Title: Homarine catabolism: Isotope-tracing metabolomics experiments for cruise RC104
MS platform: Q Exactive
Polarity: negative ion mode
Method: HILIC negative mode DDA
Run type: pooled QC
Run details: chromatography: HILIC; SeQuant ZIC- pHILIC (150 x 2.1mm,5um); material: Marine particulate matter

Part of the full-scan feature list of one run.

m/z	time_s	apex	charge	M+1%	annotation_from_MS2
157.122	95	3.5e6	1	9
61.017	95	1.7e5	-	-
214.081	95	1.4e5	-	-
61.115	95	1.3e5	-	-
61.987	96	1.5e6	-	-
61.115	98	1.2e5	-	-
319.139	99	1.2e5	1	19
143.107	100	1.9e6	1	8
214.080	101	1.5e5	-	-
212.055	101	1.1e5	-	-
61.017	101	1.1e5	-	-
98.948	101	1.0e5	-	-
351.217	102	1.9e5	1	23
214.081	106	1.6e5	-	-
242.176	109	1.5e5	1	14	C13H24NO3-
185.027	111	1.6e6	1	7
129.091	111	5.9e5	1	7
61.001	111	1.3e5	-	-
207.011	111	8.5e5	1	10
212.094	113	9.9e4	-	-
173.081	114	1.5e5	1	8
183.011	114	1.1e5	1	11
80.010	117	1.2e5	-	-
106.040	118	1.3e6	1	5
107.035	118	2.5e5	-	-
91.029	118	1.7e5	-	-
132.055	118	1.4e5	-	-
83.024	119	3.3e5	-	-
61.987	121	1.1e6	-	-
171.102	121	1.4e5	1	11
61.001	121	1.2e5	-	-
145.051	123	1.0e5	-	-
149.060	125	1.6e5	1	11
115.075	126	3.1e6	1	6
171.011	126	3.2e5	-	-
61.000	126	1.3e5	-	-
212.055	130	1.1e5	-	-
61.001	134	1.1e5	-	-
61.115	134	1.1e5	-	-
139.006	135	1.7e5	-	-
